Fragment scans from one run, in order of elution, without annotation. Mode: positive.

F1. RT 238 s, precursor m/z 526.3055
BEGIN PEAKS
254.1473 / 15
243.1520 / 15
232.1313 / 25
221.1358 / 30
210.1165 / 19
188.1047 / 27
177.1148 / 57
166.0923 / 31
144.0772 / 18
133.0858 / 100
124.0823 / 13
102.0672 / 10
89.0596 / 89
87.0431 / 9
END PEAKS

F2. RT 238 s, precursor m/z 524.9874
BEGIN PEAKS
265.1651 / 16
254.1433 / 11
243.1544 / 12
221.1377 / 26
210.1133 / 17
199.1291 / 14
188.1030 / 21
177.1109 / 55
166.0899 / 39
146.0950 / 13
144.0745 / 14
133.0857 / 100
102.0680 / 11
89.0602 / 92
END PEAKS

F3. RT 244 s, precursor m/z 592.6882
BEGIN PEAKS
265.1639 / 26
243.1501 / 32
221.1418 / 51
199.1233 / 25
188.1019 / 24
177.1128 / 46
175.1003 / 14
146.0935 / 31
133.0856 / 85
124.0808 / 34
103.0377 / 14
102.0690 / 31
89.0600 / 100
80.0562 / 22
END PEAKS

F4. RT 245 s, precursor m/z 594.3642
BEGIN PEAKS
243.1505 / 15
221.1391 / 36
199.1251 / 31
190.1240 / 10
188.1058 / 10
177.1123 / 79
155.0997 / 44
133.0858 / 86
131.0682 / 15
124.0821 / 15
117.0892 / 10
102.0686 / 18
89.0604 / 100
87.0428 / 10
END PEAKS

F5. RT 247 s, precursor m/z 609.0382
BEGIN PEAKS
265.1615 / 11
243.1471 / 14
221.1385 / 29
199.1279 / 33
177.1132 / 74
155.0996 / 38
146.0938 / 13
133.0853 / 83
124.0810 / 16
103.0413 / 9
102.0672 / 12
89.0598 / 100
87.0427 / 14
80.0553 / 10
END PEAKS

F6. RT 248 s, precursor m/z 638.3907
BEGIN PEAKS
265.1661 / 23
243.1532 / 22
221.1362 / 28
210.1166 / 20
188.1019 / 16
177.1126 / 100
168.1096 / 14
155.1009 / 26
134.0874 / 25
133.0853 / 94
131.0702 / 20
124.0815 / 22
102.0668 / 19
89.0599 / 65
END PEAKS

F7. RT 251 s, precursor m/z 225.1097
BEGIN PEAKS
225.1085 / 100
208.1088 / 7
200.9705 / 8
195.0385 / 7
193.0619 / 7
185.1021 / 10
170.0559 / 10
165.0491 / 8
162.9126 / 9
141.9606 / 7
127.0462 / 13
123.0397 / 7
115.0378 / 8
87.0217 / 11
END PEAKS

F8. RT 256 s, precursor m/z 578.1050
BEGIN PEAKS
254.1421 / 10
243.1534 / 18
221.1402 / 17
199.1281 / 23
177.1124 / 55
166.0911 / 12
164.1054 / 10
155.0988 / 24
146.0948 / 34
133.0854 / 100
124.0810 / 29
89.0633 / 12
87.0466 / 14
80.0566 / 13
END PEAKS

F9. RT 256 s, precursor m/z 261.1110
BEGIN PEAKS
261.1134 / 100
245.8017 / 4
232.0767 / 4
225.2232 / 4
207.1264 / 5
185.0966 / 4
156.0747 / 4
143.1154 / 4
131.0488 / 4
120.0357 / 3
110.1043 / 4
95.0577 / 4
86.0991 / 4
85.0289 / 5
END PEAKS

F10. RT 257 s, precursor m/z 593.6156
BEGIN PEAKS
591.0581 / 13
588.6945 / 17
505.3139 / 14
375.2044 / 16
357.4425 / 14
276.1573 / 19
234.1309 / 19
221.1384 / 37
199.1249 / 29
188.1024 / 32
155.1036 / 22
133.0876 / 77
124.0796 / 30
89.0594 / 100
END PEAKS

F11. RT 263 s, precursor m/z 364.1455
BEGIN PEAKS
364.1473 / 4
362.1387 / 72
226.0861 / 8
185.0790 / 17
184.0758 / 100
183.0686 / 12
168.0758 / 2
167.0733 / 9
END PEAKS

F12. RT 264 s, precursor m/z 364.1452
BEGIN PEAKS
364.1442 / 4
362.1392 / 69
226.0861 / 8
185.0790 / 18
184.0758 / 100
183.0681 / 12
167.0729 / 10
END PEAKS

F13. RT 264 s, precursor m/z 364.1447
BEGIN PEAKS
364.1454 / 4
362.1388 / 71
226.0865 / 8
185.0793 / 18
184.0758 / 100
183.0681 / 12
167.0730 / 10
END PEAKS

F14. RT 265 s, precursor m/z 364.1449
BEGIN PEAKS
364.1449 / 4
362.1392 / 69
226.0863 / 9
185.0791 / 18
184.0759 / 100
183.0683 / 13
168.0766 / 2
167.0732 / 11
END PEAKS

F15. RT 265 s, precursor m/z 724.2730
BEGIN PEAKS
364.1453 / 4
363.1428 / 27
362.1392 / 100
226.0874 / 7
185.0790 / 9
184.0758 / 64
183.0676 / 5
167.0736 / 5
END PEAKS

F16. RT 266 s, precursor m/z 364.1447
BEGIN PEAKS
364.1448 / 5
362.1392 / 69
226.0860 / 9
185.0790 / 19
184.0758 / 100
183.0681 / 14
168.0764 / 2
167.0731 / 12
END PEAKS

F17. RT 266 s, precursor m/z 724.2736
BEGIN PEAKS
364.1454 / 4
363.1417 / 27
362.1388 / 100
226.0862 / 6
185.0791 / 8
184.0756 / 59
183.0680 / 3
167.0735 / 3
END PEAKS

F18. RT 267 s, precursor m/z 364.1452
BEGIN PEAKS
364.1445 / 4
362.1389 / 70
226.0864 / 9
185.0790 / 17
184.0757 / 100
183.0680 / 11
167.0730 / 10
END PEAKS

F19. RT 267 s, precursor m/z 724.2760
BEGIN PEAKS
364.1455 / 4
363.1414 / 22
362.1392 / 100
226.0863 / 5
185.0788 / 8
184.0759 / 50
183.0676 / 3
167.0731 / 3
END PEAKS

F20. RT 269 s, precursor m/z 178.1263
BEGIN PEAKS
178.1233 / 100
152.0245 / 4
149.9728 / 5
149.0085 / 12
142.0645 / 6
136.9196 / 3
124.9650 / 4
119.0501 / 13
91.0544 / 4
END PEAKS

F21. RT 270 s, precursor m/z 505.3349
BEGIN PEAKS
505.3338 / 100
403.2493 / 4
267.8230 / 4
231.1276 / 5
219.1107 / 4
183.1349 / 4
177.1109 / 7
175.0842 / 3
147.1014 / 3
144.0766 / 3
133.0877 / 13
130.8887 / 4
125.0937 / 4
113.0944 / 5
END PEAKS

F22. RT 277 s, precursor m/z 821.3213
BEGIN PEAKS
821.3268 / 100
648.2375 / 8
591.0427 / 8
578.8290 / 8
470.1943 / 8
463.3445 / 8
463.2470 / 13
430.1342 / 8
395.7152 / 8
386.0970 / 11
385.1040 / 14
287.0773 / 8
183.1190 / 8
133.0834 / 10
END PEAKS

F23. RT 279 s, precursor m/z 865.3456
BEGIN PEAKS
865.3446 / 100
830.1394 / 9
701.6921 / 10
555.3233 / 9
552.7996 / 10
452.6642 / 8
427.2328 / 9
399.2733 / 9
386.0976 / 13
385.0972 / 16
334.1876 / 10
216.1535 / 9
149.0221 / 14
126.0288 / 10
END PEAKS

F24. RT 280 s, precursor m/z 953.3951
BEGIN PEAKS
953.4058 / 100
951.4399 / 20
950.4279 / 18
949.4391 / 16
891.9783 / 12
838.3777 / 13
705.3446 / 12
686.2355 / 11
530.7653 / 11
425.9994 / 10
413.2459 / 12
385.0912 / 15
335.2059 / 22
126.0561 / 10
END PEAKS

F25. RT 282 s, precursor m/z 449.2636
BEGIN PEAKS
449.2635 / 100
431.2631 / 10
393.9692 / 5
378.2254 / 6
263.0216 / 7
243.1333 / 5
201.9335 / 6
188.1525 / 5
179.1128 / 6
147.0457 / 5
141.0004 / 7
139.0501 / 14
133.0661 / 10
89.0620 / 5
END PEAKS

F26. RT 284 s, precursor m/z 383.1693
BEGIN PEAKS
383.1643 / 100
381.2543 / 6
381.1841 / 13
355.2226 / 10
323.1461 / 34
300.1249 / 5
290.0597 / 5
263.1428 / 6
251.0408 / 5
245.1109 / 6
237.0320 / 6
164.0892 / 5
156.0744 / 9
121.1032 / 23
END PEAKS

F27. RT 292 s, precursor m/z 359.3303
BEGIN PEAKS
359.3318 / 38
340.2418 / 4
301.1512 / 3
283.2718 / 3
279.2111 / 3
279.1303 / 4
248.0925 / 4
241.2335 / 7
240.2338 / 100
223.1142 / 4
221.1466 / 3
184.0752 / 16
158.1187 / 4
120.0816 / 3
END PEAKS

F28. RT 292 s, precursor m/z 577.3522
BEGIN PEAKS
577.3571 / 100
575.3738 / 15
575.0028 / 11
574.3515 / 11
544.6774 / 11
506.3429 / 13
505.3334 / 11
489.2331 / 11
482.8279 / 10
211.0580 / 10
202.1270 / 12
164.1063 / 11
146.0976 / 10
139.0336 / 10
END PEAKS

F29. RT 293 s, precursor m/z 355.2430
BEGIN PEAKS
355.2440 / 100
353.2461 / 8
337.2085 / 15
316.1521 / 15
307.0151 / 10
299.1915 / 8
292.0978 / 8
217.1360 / 9
217.1095 / 10
189.0779 / 8
181.0736 / 9
145.0505 / 7
140.1386 / 7
99.0444 / 10
END PEAKS

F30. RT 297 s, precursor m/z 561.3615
BEGIN PEAKS
561.3598 / 100
541.2513 / 8
469.2459 / 6
424.9915 / 8
368.3071 / 7
339.1250 / 7
330.8719 / 6
287.8142 / 11
283.1961 / 8
245.1955 / 6
202.0714 / 6
187.0715 / 6
152.0625 / 7
117.0823 / 7
END PEAKS

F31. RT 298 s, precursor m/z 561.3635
BEGIN PEAKS
561.3649 / 100
543.1603 / 12
523.0403 / 10
472.2901 / 10
436.0222 / 10
371.2313 / 11
354.1304 / 10
321.1394 / 14
308.1615 / 14
301.2149 / 12
227.1807 / 11
166.0862 / 13
134.0852 / 15
133.0853 / 19
END PEAKS

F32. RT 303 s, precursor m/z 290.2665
BEGIN PEAKS
290.2695 / 100
273.0256 / 5
272.2650 / 8
262.0923 / 4
255.2000 / 4
242.2452 / 15
228.2312 / 4
191.1913 / 4
168.0666 / 4
146.1139 / 5
137.0073 / 4
127.0789 / 6
115.9552 / 4
83.0474 / 4
END PEAKS

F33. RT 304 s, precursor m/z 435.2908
BEGIN PEAKS
433.2746 / 26
433.1685 / 45
431.1367 / 33
430.1274 / 27
417.2765 / 31
412.1269 / 60
392.1490 / 21
391.1511 / 28
373.1286 / 26
183.0174 / 29
159.1185 / 21
140.0655 / 34
139.0485 / 100
121.0675 / 27
END PEAKS

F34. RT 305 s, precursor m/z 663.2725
BEGIN PEAKS
663.2690 / 54
625.3333 / 9
601.2690 / 11
583.2875 / 9
495.2706 / 11
466.2300 / 12
406.2398 / 9
344.1342 / 19
343.1333 / 100
321.1386 / 9
263.2677 / 11
218.1038 / 15
177.1098 / 11
89.0595 / 18
END PEAKS

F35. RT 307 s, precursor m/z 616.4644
BEGIN PEAKS
616.4696 / 93
475.9895 / 57
413.9749 / 55
393.9735 / 84
331.9521 / 69
309.9537 / 54
289.9411 / 53
269.9338 / 71
247.9359 / 74
246.9207 / 100
245.9350 / 59
243.9417 / 68
227.9271 / 47
212.9137 / 59
END PEAKS

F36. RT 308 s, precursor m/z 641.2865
BEGIN PEAKS
639.2891 / 10
623.4322 / 9
551.3388 / 10
455.1634 / 10
394.2085 / 10
393.2096 / 22
361.1360 / 10
345.1666 / 10
344.1334 / 22
343.1306 / 100
323.0977 / 9
303.1297 / 9
177.1125 / 17
101.0617 / 9
END PEAKS

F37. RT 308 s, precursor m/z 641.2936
BEGIN PEAKS
639.3104 / 6
567.3975 / 6
564.3079 / 6
426.8211 / 6
393.2048 / 21
392.1672 / 8
344.1321 / 16
343.1297 / 100
332.1387 / 6
304.1945 / 5
199.1194 / 11
133.0667 / 5
89.0593 / 10
88.9303 / 8
END PEAKS

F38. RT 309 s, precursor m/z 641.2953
BEGIN PEAKS
641.2942 / 6
638.8744 / 5
599.2668 / 8
461.2875 / 5
415.1897 / 5
393.2067 / 11
345.1366 / 11
344.1463 / 15
343.1330 / 100
225.1900 / 6
221.1511 / 8
215.0265 / 5
103.0422 / 7
89.0594 / 5
END PEAKS

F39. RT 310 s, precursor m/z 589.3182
BEGIN PEAKS
587.0717 / 6
586.0504 / 8
575.3471 / 7
487.2623 / 7
415.2412 / 7
401.2163 / 7
396.2753 / 6
344.1436 / 12
343.1340 / 100
339.3617 / 7
297.6913 / 11
230.2624 / 7
187.0625 / 7
86.0989 / 6
END PEAKS

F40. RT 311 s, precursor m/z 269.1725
BEGIN PEAKS
269.1736 / 100
254.2608 / 7
253.2113 / 5
238.1293 / 15
235.0999 / 5
204.9727 / 6
177.0231 / 7
163.1466 / 7
156.1478 / 9
143.9475 / 7
136.0589 / 8
113.0648 / 8
93.0676 / 7
84.0773 / 6
END PEAKS

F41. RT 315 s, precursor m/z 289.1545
BEGIN PEAKS
289.1531 / 100
260.1619 / 37
242.2467 / 64
224.9513 / 37
214.2644 / 51
177.1017 / 36
171.0122 / 37
143.0854 / 37
118.9992 / 33
118.0852 / 37
116.0709 / 51
105.0703 / 34
88.0759 / 39
81.0727 / 41
END PEAKS

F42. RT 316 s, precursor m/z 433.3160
BEGIN PEAKS
430.1363 / 52
414.3042 / 29
387.1532 / 19
357.2680 / 29
339.2692 / 100
321.2532 / 48
171.1151 / 23
163.1094 / 21
159.1160 / 24
151.1131 / 22
149.1360 / 25
147.1151 / 30
135.1156 / 23
76.0394 / 92
END PEAKS

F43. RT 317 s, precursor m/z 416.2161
BEGIN PEAKS
391.1443 / 4
135.0807 / 16
129.0551 / 4
120.0897 / 13
119.0855 / 100
111.0436 / 2
107.0860 / 2
91.0530 / 2
END PEAKS

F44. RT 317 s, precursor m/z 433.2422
BEGIN PEAKS
428.1835 / 4
423.1744 / 8
416.2153 / 9
415.2126 / 31
405.1580 / 9
387.1537 / 5
282.1392 / 5
281.1400 / 22
147.0665 / 7
135.0808 / 40
133.0662 / 4
129.0522 / 3
120.0883 / 9
119.0854 / 100
END PEAKS

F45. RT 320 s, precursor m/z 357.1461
BEGIN PEAKS
357.1477 / 100
355.1371 / 7
332.1973 / 9
319.3324 / 6
314.1896 / 14
304.2330 / 6
299.1993 / 11
222.1905 / 7
197.1293 / 7
177.1005 / 13
163.0774 / 6
130.1042 / 6
115.0313 / 6
105.0726 / 8
END PEAKS

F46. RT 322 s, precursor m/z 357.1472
BEGIN PEAKS
357.1469 / 100
355.2347 / 9
350.2136 / 7
341.2813 / 7
337.2123 / 6
314.2162 / 7
314.1444 / 10
309.0766 / 7
195.1675 / 6
184.2088 / 6
153.0910 / 6
110.0721 / 7
93.0684 / 14
81.0707 / 9
END PEAKS

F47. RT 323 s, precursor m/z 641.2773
BEGIN PEAKS
641.2811 / 100
639.2994 / 34
581.3539 / 8
581.2540 / 20
580.2870 / 10
579.2841 / 11
522.2294 / 12
519.2543 / 6
343.1335 / 6
259.1681 / 9
200.1499 / 20
199.1463 / 24
143.0902 / 12
80.0557 / 6
END PEAKS

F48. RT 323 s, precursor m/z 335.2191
BEGIN PEAKS
335.2180 / 100
317.2614 / 6
317.2178 / 7
277.1432 / 14
275.1653 / 7
241.2254 / 6
238.0860 / 9
226.2523 / 6
178.1720 / 6
155.1057 / 7
137.0432 / 7
86.0624 / 8
83.0825 / 11
81.0335 / 8
END PEAKS

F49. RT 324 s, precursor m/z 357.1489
BEGIN PEAKS
357.1476 / 100
355.2328 / 10
341.3047 / 8
339.2557 / 11
339.1610 / 9
296.1929 / 12
256.1578 / 7
227.1128 / 9
177.1597 / 8
153.0354 / 8
139.0148 / 8
133.0711 / 7
107.0862 / 7
83.0862 / 7
END PEAKS

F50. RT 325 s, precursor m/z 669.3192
BEGIN PEAKS
398.7207 / 6
359.1384 / 15
358.1531 / 31
358.1140 / 6
357.1476 / 100
343.7038 / 7
343.1357 / 8
337.1645 / 6
335.2142 / 8
280.0483 / 6
199.1240 / 11
175.1356 / 6
131.0737 / 8
87.0446 / 9
END PEAKS

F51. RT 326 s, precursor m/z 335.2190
BEGIN PEAKS
335.2170 / 100
333.2007 / 11
318.2017 / 7
299.1916 / 5
299.1622 / 7
294.2138 / 10
281.2380 / 6
201.0890 / 5
195.1745 / 5
173.1328 / 7
171.1389 / 5
162.1321 / 7
137.0434 / 13
86.0957 / 5
END PEAKS

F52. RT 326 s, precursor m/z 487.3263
BEGIN PEAKS
487.3246 / 100
444.1528 / 19
443.1723 / 12
442.2026 / 10
437.1931 / 10
431.2152 / 13
426.1431 / 12
405.1592 / 15
401.0766 / 10
363.1370 / 16
275.2049 / 11
197.0827 / 11
191.1563 / 14
119.0870 / 17
END PEAKS

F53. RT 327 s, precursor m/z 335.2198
BEGIN PEAKS
335.2205 / 100
333.2399 / 4
333.1986 / 7
319.2248 / 5
279.1937 / 4
271.2067 / 5
237.1448 / 4
221.1143 / 5
215.0884 / 4
199.1497 / 5
175.1264 / 4
162.0937 / 4
142.9527 / 5
124.1159 / 8
END PEAKS

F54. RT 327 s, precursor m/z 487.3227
BEGIN PEAKS
487.3244 / 100
461.1902 / 7
459.0441 / 9
444.1782 / 13
426.1435 / 15
402.7298 / 7
325.1906 / 7
259.0912 / 7
233.1903 / 9
215.1922 / 8
187.1457 / 10
185.1470 / 10
145.1068 / 7
81.0696 / 7
END PEAKS

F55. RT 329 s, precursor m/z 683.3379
BEGIN PEAKS
681.4628 / 12
680.4734 / 30
679.4540 / 12
391.1649 / 15
371.1645 / 28
358.1538 / 17
357.1487 / 100
354.2459 / 11
295.1765 / 17
269.2210 / 11
252.1657 / 11
235.7951 / 11
221.1448 / 15
89.0599 / 11
END PEAKS

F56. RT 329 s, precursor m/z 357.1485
BEGIN PEAKS
357.1502 / 100
355.3152 / 6
339.2275 / 17
338.2232 / 9
285.1940 / 7
285.1025 / 8
275.1893 / 6
245.1422 / 7
223.1560 / 7
215.0844 / 6
171.0825 / 7
133.0294 / 8
97.0652 / 7
83.0900 / 8
END PEAKS

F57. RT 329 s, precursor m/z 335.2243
BEGIN PEAKS
335.2197 / 100
333.2114 / 4
333.1811 / 5
279.2379 / 6
244.1407 / 4
241.0852 / 5
235.1317 / 4
228.2025 / 5
203.1284 / 5
180.1460 / 5
151.0947 / 5
120.0831 / 6
91.0567 / 5
83.0868 / 5
END PEAKS

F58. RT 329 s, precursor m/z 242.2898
BEGIN PEAKS
219.1719 / 83
218.1976 / 83
181.1557 / 46
163.1503 / 94
155.9787 / 100
121.0994 / 54
86.1067 / 80
85.1028 / 74
END PEAKS

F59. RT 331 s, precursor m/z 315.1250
BEGIN PEAKS
313.1834 / 20
297.2425 / 6
277.2342 / 6
251.2209 / 5
213.0563 / 9
201.1560 / 6
179.1792 / 6
149.0599 / 100
139.1139 / 5
125.1010 / 5
121.0995 / 6
106.0346 / 5
105.0382 / 14
91.0546 / 8
END PEAKS

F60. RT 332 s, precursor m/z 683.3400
BEGIN PEAKS
681.3104 / 21
680.4607 / 13
679.8792 / 13
679.4481 / 15
623.3013 / 12
564.6696 / 11
373.1254 / 13
372.1690 / 29
371.1626 / 100
364.8653 / 14
359.3459 / 11
358.1537 / 27
357.1476 / 74
301.8741 / 18
END PEAKS

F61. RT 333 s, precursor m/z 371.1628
BEGIN PEAKS
371.1625 / 100
369.3025 / 15
355.0086 / 6
351.2746 / 6
349.0038 / 11
348.1063 / 6
251.1943 / 7
249.1951 / 7
147.1199 / 9
109.1019 / 8
107.0842 / 6
105.0699 / 6
97.9899 / 8
95.0916 / 7
END PEAKS

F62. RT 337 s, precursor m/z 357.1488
BEGIN PEAKS
357.1481 / 100
355.2369 / 7
279.2276 / 6
263.0972 / 4
243.2151 / 5
195.1212 / 4
163.0765 / 4
161.1024 / 4
123.1189 / 8
107.0841 / 4
107.0242 / 4
105.0373 / 6
99.9591 / 7
84.0797 / 5
END PEAKS

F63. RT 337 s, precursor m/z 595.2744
BEGIN PEAKS
595.2782 / 100
572.0084 / 7
535.2521 / 10
475.2345 / 8
431.7246 / 7
355.1978 / 7
339.2906 / 16
316.0910 / 7
309.1708 / 8
201.1188 / 11
195.0011 / 8
165.1290 / 8
159.1217 / 7
95.0826 / 8
END PEAKS

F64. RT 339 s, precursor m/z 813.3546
BEGIN PEAKS
813.3577 / 100
811.3705 / 39
693.3113 / 15
640.3593 / 11
573.2684 / 19
560.8412 / 13
371.1670 / 13
311.1893 / 14
308.1672 / 13
251.1768 / 13
236.1810 / 11
183.1146 / 14
153.0506 / 11
95.0877 / 16
END PEAKS

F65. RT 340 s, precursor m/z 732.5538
BEGIN PEAKS
732.5477 / 100
730.4408 / 15
715.5182 / 24
470.3547 / 15
387.1750 / 16
309.2471 / 16
265.1591 / 14
233.1733 / 16
221.1388 / 14
210.1179 / 15
175.1298 / 21
131.0645 / 15
117.0933 / 22
89.0627 / 18
END PEAKS

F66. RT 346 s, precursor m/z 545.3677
BEGIN PEAKS
545.3675 / 100
543.3775 / 17
503.3291 / 11
483.2419 / 13
475.2102 / 15
423.1610 / 13
385.2250 / 12
316.1154 / 12
219.0892 / 10
195.1142 / 11
184.0726 / 15
170.1147 / 14
100.0484 / 11
89.0597 / 10
END PEAKS

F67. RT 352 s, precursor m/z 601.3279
BEGIN PEAKS
584.3154 / 4
583.3207 / 15
566.3252 / 3
565.3138 / 7
516.3268 / 2
421.2669 / 4
343.3145 / 6
342.3109 / 20
341.3059 / 100
243.1416 / 3
173.0207 / 4
155.0098 / 2
133.0778 / 4
95.0828 / 4
END PEAKS

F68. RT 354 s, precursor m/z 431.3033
BEGIN PEAKS
355.2481 / 4
349.1913 / 5
331.1791 / 9
303.2068 / 4
295.2033 / 4
294.6982 / 35
294.1957 / 100
275.1518 / 7
257.1458 / 5
239.1337 / 8
203.1126 / 12
177.1658 / 4
149.0140 / 5
130.9993 / 4
END PEAKS

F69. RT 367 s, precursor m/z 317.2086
BEGIN PEAKS
317.2065 / 100
299.3075 / 5
280.9895 / 6
274.2682 / 5
270.2764 / 7
263.2362 / 5
255.2501 / 10
254.2444 / 18
222.9823 / 4
212.2325 / 6
211.2078 / 8
177.0206 / 7
167.0020 / 4
89.0601 / 4
END PEAKS

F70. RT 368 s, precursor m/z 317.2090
BEGIN PEAKS
317.2078 / 100
271.2849 / 8
254.2462 / 35
254.1924 / 4
245.2330 / 7
245.1043 / 4
240.2033 / 10
215.0829 / 5
179.1095 / 4
141.0643 / 5
123.1157 / 4
109.1005 / 6
85.0999 / 5
79.9385 / 5
END PEAKS

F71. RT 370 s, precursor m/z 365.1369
BEGIN PEAKS
365.1361 / 100
363.2790 / 4
363.1957 / 5
327.0839 / 4
283.2650 / 4
257.0917 / 4
255.1010 / 4
211.1302 / 5
199.1717 / 3
184.1039 / 4
165.0911 / 4
151.1506 / 4
129.0984 / 4
98.9855 / 6
END PEAKS

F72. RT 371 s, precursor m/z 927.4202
BEGIN PEAKS
927.4225 / 100
925.5585 / 16
925.4487 / 17
925.0797 / 6
923.5868 / 8
923.0861 / 8
868.3967 / 11
867.3951 / 27
807.3643 / 6
628.3094 / 10
627.3192 / 7
425.2782 / 9
365.2531 / 7
305.2306 / 9
END PEAKS

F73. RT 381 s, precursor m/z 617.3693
BEGIN PEAKS
617.3704 / 100
615.3973 / 20
614.8914 / 29
558.0159 / 13
540.0068 / 34
477.9875 / 15
475.9915 / 15
393.9711 / 21
331.9543 / 18
289.9441 / 14
287.9475 / 14
269.9380 / 15
245.9356 / 20
133.0858 / 17
END PEAKS

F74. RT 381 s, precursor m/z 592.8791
BEGIN PEAKS
592.8777 / 100
590.3953 / 16
584.8645 / 17
584.3658 / 29
291.2299 / 34
247.2062 / 23
243.1536 / 19
221.1403 / 20
177.1118 / 61
165.0928 / 21
133.0857 / 61
121.0650 / 19
89.0599 / 51
85.1034 / 16
END PEAKS

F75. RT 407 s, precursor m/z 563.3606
BEGIN PEAKS
563.3599 / 100
561.3894 / 12
560.8809 / 14
552.8766 / 10
552.3740 / 5
254.1457 / 5
232.1313 / 6
221.1382 / 6
188.1037 / 5
177.1123 / 11
166.0906 / 6
155.1008 / 4
133.0862 / 12
89.0600 / 10
END PEAKS

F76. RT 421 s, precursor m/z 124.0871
BEGIN PEAKS
124.0872 / 100
124.0379 / 3
123.1179 / 5
123.0669 / 3
END PEAKS

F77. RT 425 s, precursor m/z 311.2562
BEGIN PEAKS
311.2537 / 100
292.8922 / 11
275.2640 / 8
239.2102 / 9
233.0470 / 7
177.1578 / 8
165.1232 / 7
125.1315 / 9
123.1173 / 5
111.1150 / 7
109.1038 / 14
99.1125 / 8
END PEAKS

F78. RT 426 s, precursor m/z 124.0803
BEGIN PEAKS
107.0645 / 100
96.0823 / 37
83.0542 / 60
END PEAKS

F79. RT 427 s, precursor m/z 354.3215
BEGIN PEAKS
354.3228 / 60
338.3436 / 19
333.3047 / 17
332.3060 / 38
331.3059 / 100
313.2946 / 22
223.1713 / 11
163.1498 / 14
148.0831 / 12
147.0891 / 14
135.0934 / 12
125.1338 / 14
117.0750 / 38
75.0273 / 30
END PEAKS

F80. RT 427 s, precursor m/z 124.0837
BEGIN PEAKS
124.0867 / 100
83.0599 / 2
END PEAKS

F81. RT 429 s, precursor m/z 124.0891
BEGIN PEAKS
124.0871 / 100
124.0415 / 4
123.8633 / 3
123.0971 / 10
END PEAKS

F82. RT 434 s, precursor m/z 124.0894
BEGIN PEAKS
124.0884 / 100
84.0440 / 6
83.0610 / 2
81.0704 / 3
END PEAKS

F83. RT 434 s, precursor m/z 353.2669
BEGIN PEAKS
353.2669 / 100
351.2285 / 5
346.2731 / 4
338.3398 / 4
331.3027 / 32
314.2948 / 7
313.2965 / 10
295.2785 / 7
175.1446 / 4
131.0903 / 5
99.0649 / 8
98.9833 / 5
95.0145 / 4
79.0206 / 5
END PEAKS

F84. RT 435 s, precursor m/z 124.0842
BEGIN PEAKS
124.0871 / 100
83.0513 / 1
END PEAKS

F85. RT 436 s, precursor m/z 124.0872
BEGIN PEAKS
124.0873 / 100
107.0572 / 2
END PEAKS

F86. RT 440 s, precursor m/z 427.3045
BEGIN PEAKS
427.3033 / 100
425.3587 / 2
391.2782 / 2
390.8632 / 2
369.2947 / 3
365.2574 / 2
320.3801 / 3
200.0808 / 2
179.1798 / 3
145.0861 / 2
143.0741 / 2
115.0356 / 2
89.0596 / 2
85.0272 / 3
END PEAKS

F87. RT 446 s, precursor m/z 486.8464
BEGIN PEAKS
485.3419 / 52
478.8337 / 44
478.3314 / 76
373.2169 / 100
254.1434 / 31
221.1385 / 33
210.1163 / 36
188.1038 / 51
177.1124 / 85
166.0888 / 53
144.0756 / 73
133.0852 / 44
89.0580 / 86
85.1003 / 35
END PEAKS

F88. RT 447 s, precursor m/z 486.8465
BEGIN PEAKS
485.3163 / 89
484.3968 / 38
373.7120 / 43
362.2408 / 55
359.7686 / 51
330.9882 / 39
298.6714 / 40
298.1725 / 46
243.1563 / 56
177.1109 / 64
133.0862 / 95
127.1467 / 39
89.0601 / 100
85.1019 / 51
END PEAKS

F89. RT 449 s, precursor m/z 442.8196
BEGIN PEAKS
441.3043 / 61
434.8076 / 29
405.2923 / 32
362.7635 / 29
331.3083 / 31
324.3258 / 32
222.2282 / 32
210.1149 / 47
177.1110 / 100
163.1432 / 59
133.0380 / 36
117.0944 / 55
97.0993 / 34
85.1025 / 32
END PEAKS

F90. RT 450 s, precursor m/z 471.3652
BEGIN PEAKS
471.3644 / 100
469.3156 / 5
468.3070 / 5
445.8004 / 5
417.3711 / 5
351.2042 / 4
309.3440 / 5
268.8123 / 5
260.1975 / 5
239.2002 / 6
227.1100 / 4
215.0839 / 4
193.1402 / 5
157.1217 / 4
END PEAKS

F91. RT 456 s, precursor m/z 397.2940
BEGIN PEAKS
397.2929 / 100
395.2746 / 11
373.8355 / 3
352.3484 / 3
339.2887 / 3
336.3206 / 6
313.2379 / 4
300.1332 / 2
282.3026 / 2
256.1571 / 3
218.9075 / 3
218.1028 / 2
183.2137 / 4
80.9461 / 4
END PEAKS

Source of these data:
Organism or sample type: Homo sapiens
Instrument: maXis
Study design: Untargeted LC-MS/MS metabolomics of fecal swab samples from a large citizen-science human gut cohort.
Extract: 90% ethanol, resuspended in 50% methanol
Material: feces
Clinical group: unhealthy (not otherwise specified)
Data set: AmericanGut3K dataset
Tags: Fecal
Repository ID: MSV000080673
